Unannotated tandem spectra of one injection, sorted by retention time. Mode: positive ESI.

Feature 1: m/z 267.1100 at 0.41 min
30-100%: 152.0568	208.0606	267.1088 | 10-30%: 136.0618	164.0707	209.0640 | 0-10%: 55.0548	70.0655	72.0811	84.0809	86.0966	101.0598	117.0546	129.1022	149.0711	150.0551	165.0746	167.0814	223.1445	248.0666	250.0826

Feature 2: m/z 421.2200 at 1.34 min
30-100%: 421.2207 | 10-30%: 57.0704	71.0857 | 0-10%: 70.0656	72.0811	74.0603	84.0811	85.1013	86.0967	149.0234	173.8453	188.7927	214.1220	232.9277	334.2249	410.3234

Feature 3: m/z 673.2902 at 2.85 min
30-100%: 343.1654	344.1730 | 10-30%: 345.1766	673.2912 | 0-10%: 70.0655	72.0810	83.0857	86.0966	126.0914	180.1017	271.1437	285.1594	469.2562	548.2061

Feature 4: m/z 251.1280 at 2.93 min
30-100%: 56.9654	81.0701	93.0701	95.0855	105.0699	109.1012	131.0855	145.1012	159.1171	169.1010	173.0963	187.1119	187.1484	191.1068	205.1221	205.1594	215.1072	233.1169	233.1530	251.1258 | 10-30%: 91.0542	107.0855

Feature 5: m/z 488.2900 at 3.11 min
30-100%: 196.1081 | 10-30%: 178.0976	197.1117	345.1443	488.2883 | 0-10%: 70.0654	86.0965	95.0856	110.0713	126.0917	180.1015	184.1079	346.1472

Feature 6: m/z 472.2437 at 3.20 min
30-100%: 180.1019 | 10-30%: 181.1053	303.1697	347.1603 | 0-10%: 124.0757	168.0656	304.1728	346.1475	348.1636	472.2434

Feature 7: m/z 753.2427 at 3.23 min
30-100%: 180.1019	299.1383 | 10-30%: 168.1018	300.1415 | 0-10%: 70.0655	86.0965	126.0915	181.1055	293.1857	305.1855	461.0689

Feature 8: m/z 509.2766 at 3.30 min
30-100%: 144.0809	180.1020 | 10-30%: 168.1020	217.0975 | 0-10%: 126.0913	145.0844	181.1054	293.1855	305.1855

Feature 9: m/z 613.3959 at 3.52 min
30-100%: 182.1176	307.2011 | 10-30%: 122.0964	164.1071	180.1019	247.1804	308.2041 | 0-10%: 83.0857	126.0913	181.1080	183.1210	248.1840	289.1908

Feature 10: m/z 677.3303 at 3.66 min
30-100%: 180.1020	303.1696 | 10-30%: 126.0914 | 0-10%: 83.0858	86.0965	181.1052	211.1444	304.1732	305.1852	324.1072

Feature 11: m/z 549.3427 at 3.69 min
30-100%: 299.1749	300.1824 | 10-30%: 301.1859	425.2673	549.3412 | 0-10%: 180.1013	227.1544	285.1593	424.2594	426.2710

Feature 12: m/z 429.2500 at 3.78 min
30-100%: 69.0703	81.0701	93.0700	95.0856	107.0856	109.1013	119.0856	121.1012	133.1013	135.1173	145.1012	147.1170	157.1014	159.1171	213.1635	307.1360	353.2484	357.2709	375.2777	393.2787	411.2408	411.2951

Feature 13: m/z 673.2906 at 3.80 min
30-100%: 180.1020	381.1117 | 10-30%: 181.1054	382.1147 | 0-10%: 126.0915	273.2211	299.1385	305.1854	319.2264

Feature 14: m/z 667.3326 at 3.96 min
30-100%: 180.1018	202.0845	345.1413	457.1942 | 10-30%: 148.0732	277.1800	329.1847	458.1989	549.3035	667.3243 | 0-10%: 114.1178	137.0598	147.1168	204.8388	233.1254	283.1306	301.1422	313.1495	315.1956	331.1886	336.1435	550.3116

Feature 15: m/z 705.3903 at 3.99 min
30-100%: 337.1772	355.1882	373.1987 | 10-30%: 356.1917	374.2020	375.2132 | 0-10%: 180.1021	269.1904	277.2160	315.1956	331.1916	338.1812	353.1728	354.1340	355.2410	371.1857	376.1152

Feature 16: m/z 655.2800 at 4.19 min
30-100%: 655.2765 | 10-30%: 180.1018 | 0-10%: 72.0816	74.0570	141.9985	616.8956

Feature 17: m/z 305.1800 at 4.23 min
30-100%: 180.1020 | 10-30%: 181.1055	223.1169 | 0-10%: 55.0548	83.0857	95.0856	126.0914	138.0913	205.1056	214.1115	232.1220	241.1275	262.1423	287.2007

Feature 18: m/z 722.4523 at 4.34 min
30-100%: 180.1020	430.2703 | 10-30%: 168.1019	305.1853 | 0-10%: 126.0914	138.0915	162.0918	166.0865	181.1051	245.1651	287.1750	288.1592	293.1854	306.1883	431.2727

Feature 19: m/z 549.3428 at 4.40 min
30-100%: 180.1020	257.1646 | 10-30%: 134.0964 | 0-10%: 181.1055	258.1677	305.1852

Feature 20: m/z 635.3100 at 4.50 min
30-100%: 349.1436 | 10-30%: 180.1020	224.0595	331.1350	350.1469	367.1541	510.2278 | 0-10%: 164.0471	206.0479	242.0701	254.0701	332.1395	343.1404	361.1442	368.1573	372.1604	385.1432	456.2168	457.2186	462.3217	511.2305	635.3155

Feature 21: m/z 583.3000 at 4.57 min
30-100%: 202.0838	327.1675 | 10-30%: 148.0733	203.0874 | 0-10%: 149.0771	180.1019	184.0736	328.1708	537.2942	583.2925

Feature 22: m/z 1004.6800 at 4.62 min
30-100%: 337.2520	355.2634	373.2740	447.2419 | 10-30%: 159.1170	356.2669	374.2777	391.2842	429.2320 | 0-10%: 97.0648	105.0699	133.1011	151.1120	161.1326	319.2418	338.2557	357.2713	392.2886	408.3111	413.2678	430.2356	448.2458

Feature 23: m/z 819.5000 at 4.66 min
30-100%: 447.2419 | 10-30%: 429.2315	448.2448	486.2984 | 0-10%: 73.1047	180.1017	281.0078	703.6589

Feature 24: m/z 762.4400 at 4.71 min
30-100%: 180.1018	309.2570	345.1809	355.2636	373.2018	373.2738	413.2665	470.2648 | 10-30%: 145.1013	166.0865	337.2524	371.1815	391.2839	414.2692	429.2373	471.2684 | 0-10%: 181.1049	325.2522	346.1828	355.1882	371.2209	465.2530

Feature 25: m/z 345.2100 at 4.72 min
30-100%: 203.1066 | 10-30%: 204.1103	285.1844	345.2063 | 0-10%: 59.0496	81.0702	95.0856	157.1011	171.0804	215.1073	225.0912	227.1433	229.1224	267.1753	286.1872	327.2682

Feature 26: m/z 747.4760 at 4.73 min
30-100%: 357.2039	413.2664 | 10-30%: 358.2074	414.2693

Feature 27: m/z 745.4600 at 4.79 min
30-100%: 357.1662	357.2042	411.2508 | 10-30%: 358.2077	412.2540 | 0-10%: 180.1021	327.1706	339.1925	358.1695

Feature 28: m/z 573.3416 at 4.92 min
30-100%: 202.0838	315.1672	327.1674 | 10-30%: 146.0576	148.0733	203.0874	316.1705	573.3410 | 0-10%: 81.0700	95.0856	107.0856	109.1011	180.1016	184.0738	281.1620	283.1779	328.1710

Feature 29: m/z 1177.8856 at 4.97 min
30-100%: 357.2792 | 10-30%: 339.2685	358.2827 | 0-10%: 81.0701	121.1014	135.1167	149.1329	161.1329	175.1482	181.1224	189.1631	195.1381	215.1796	221.1541	229.1952	243.2110	247.1689	261.1856	275.2008	321.2580	340.2728	375.2906

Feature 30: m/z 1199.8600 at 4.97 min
30-100%: 413.2667	415.2820 | 10-30%: 414.2700	416.2860

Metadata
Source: Rattus norvegicus
MS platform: Q Exactive
Material: feces
Dataset: ONR RatStudy
